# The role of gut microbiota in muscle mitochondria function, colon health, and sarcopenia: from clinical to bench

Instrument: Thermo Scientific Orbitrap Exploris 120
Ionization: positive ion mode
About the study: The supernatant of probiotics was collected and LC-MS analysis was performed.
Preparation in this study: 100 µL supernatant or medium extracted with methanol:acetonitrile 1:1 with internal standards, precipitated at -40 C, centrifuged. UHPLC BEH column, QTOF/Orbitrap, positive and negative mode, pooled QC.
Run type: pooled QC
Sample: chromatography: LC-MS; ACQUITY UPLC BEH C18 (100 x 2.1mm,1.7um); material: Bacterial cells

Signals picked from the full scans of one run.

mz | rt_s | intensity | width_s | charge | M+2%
612.2 | 17 | 4.6e6 | 2 | - | -
998.3 | 17 | 4.5e6 | 2 | - | -
536.2 | 17 | 4.3e6 | 2 | - | -
972.7 | 17 | 9.4e5 | 2 | - | -
1132.8 | 17 | 6.2e6 | 3 | 1 | -
537.1 | 17 | 5.9e6 | 2 | - | -
446.1 | 17 | 5.8e6 | 3 | - | -
1088.8 | 17 | 5.5e6 | 2 | 1 | -
519.1 | 17 | 4.3e6 | 5 | 1 | -
592.4 | 17 | 3.1e6 | 5 | - | -
1060.8 | 17 | 2.1e6 | 5 | - | -
167.1 | 17 | 1.8e6 | 3 | - | -
1073.3 | 17 | 1.4e6 | 2 | - | -
308.1 | 17 | 1.2e6 | 3 | - | -
684.1 | 17 | 1.0e6 | 3 | - | -
70.0 | 17 | 8.3e5 | 2 | - | -
640.5 | 18 | 6.2e6 | 3 | - | -
1048.8 | 18 | 6.0e6 | 5 | 1 | -
636.4 | 18 | 5.4e6 | 7 | - | -
226.2 | 18 | 4.1e6 | 2 | - | -
614.5 | 18 | 3.7e6 | 4 | - | -
228.2 | 18 | 3.5e6 | 2 | - | -
615.0 | 18 | 3.1e6 | 5 | - | -
1176.9 | 18 | 2.6e6 | 3 | - | -
267.2 | 18 | 1.6e6 | 3 | - | -
1106.8 | 18 | 1.4e6 | 3 | - | -
548.4 | 18 | 1.3e6 | 3 | - | -
651.0 | 18 | 7.0e6 | 3 | - | -
685.0 | 18 | 6.8e6 | 2 | - | -
1092.8 | 18 | 6.4e6 | 3 | - | -
659.0 | 18 | 5.7e6 | 6 | - | -
729.0 | 18 | 5.7e6 | 3 | - | -
680.5 | 18 | 5.5e6 | 5 | 1 | -
680.9 | 18 | 4.5e6 | 4 | - | -
636.9 | 18 | 4.0e6 | 5 | - | -
606.4 | 18 | 3.4e6 | 5 | - | -
1137.9 | 18 | 3.3e6 | 5 | - | -
1178.9 | 18 | 1.6e6 | 3 | - | -
1006.8 | 18 | 1.4e6 | 3 | - | -
728.5 | 19 | 6.6e6 | 3 | - | -
688.5 | 19 | 4.2e6 | 3 | - | -
772.5 | 19 | 3.9e6 | 2 | - | -
615.4 | 19 | 2.5e6 | 5 | - | -
773.1 | 19 | 1.7e6 | 5 | - | -
724.5 | 20 | 7.0e6 | 3 | 1 | -
552.4 | 20 | 6.8e6 | 3 | - | -
931.6 | 20 | 6.1e6 | 3 | - | -
769.0 | 20 | 6.1e6 | 2 | - | -
886.6 | 20 | 5.6e6 | 3 | 1 | -
724.9 | 20 | 5.5e6 | 3 | - | -
489.9 | 20 | 5.0e6 | 2 | - | -
759.5 | 20 | 4.8e6 | 3 | - | -
932.1 | 20 | 4.5e6 | 4 | - | -
309.3 | 20 | 4.4e6 | 2 | - | -
732.9 | 20 | 4.3e6 | 3 | - | -
768.5 | 20 | 4.0e6 | 3 | - | -
760.0 | 20 | 4.0e6 | 3 | - | -
539.4 | 20 | 3.9e6 | 3 | - | -
842.6 | 20 | 3.9e6 | 5 | - | -
818.6 | 20 | 3.4e6 | 5 | - | -
1134.8 | 20 | 2.9e6 | 6 | 1 | -
700.5 | 20 | 2.8e6 | 3 | - | -
700.9 | 20 | 2.4e6 | 4 | - | -
714.5 | 20 | 2.4e6 | 5 | - | -
767.5 | 20 | 1.6e6 | 7 | - | -
73.4 | 20 | 1.4e6 | 4 | - | -
966.7 | 20 | 7.1e6 | 3 | - | -
923.1 | 20 | 7.1e6 | 3 | - | -
857.6 | 20 | 7.0e6 | 3 | - | -
1044.7 | 20 | 6.9e6 | 3 | 1 | -
792.2 | 20 | 6.8e6 | 3 | - | -
901.1 | 20 | 6.8e6 | 3 | 1 | -
901.6 | 20 | 6.8e6 | 3 | 1 | -
1090.7 | 20 | 6.6e6 | 3 | 1 | -
709.9 | 20 | 6.6e6 | 3 | - | -
856.6 | 20 | 6.5e6 | 3 | - | -
734.2 | 20 | 6.5e6 | 3 | - | -
990.2 | 20 | 6.2e6 | 3 | - | -
803.5 | 20 | 6.1e6 | 3 | - | -
878.6 | 20 | 6.0e6 | 3 | - | -
812.5 | 20 | 5.9e6 | 3 | - | -
980.2 | 20 | 5.8e6 | 4 | - | -
879.1 | 20 | 5.7e6 | 3 | 1 | -
834.6 | 20 | 5.5e6 | 3 | - | -
989.2 | 20 | 5.4e6 | 3 | - | -
792.0 | 20 | 5.4e6 | 4 | 1 | -
858.1 | 20 | 5.4e6 | 3 | - | -
835.5 | 20 | 5.3e6 | 3 | 1 | -
746.5 | 20 | 5.2e6 | 3 | - | -
1032.7 | 20 | 5.2e6 | 4 | 1 | -
586.4 | 20 | 5.2e6 | 5 | - | -
930.6 | 20 | 5.1e6 | 3 | - | -
791.5 | 20 | 5.0e6 | 3 | - | -
857.1 | 20 | 4.9e6 | 3 | - | -
1012.2 | 20 | 4.6e6 | 3 | - | -
763.5 | 20 | 4.6e6 | 3 | - | -
821.6 | 20 | 4.3e6 | 3 | - | -
723.8 | 20 | 4.2e6 | 3 | 1 | -
974.7 | 20 | 4.0e6 | 4 | - | -
888.1 | 20 | 3.9e6 | 3 | - | -
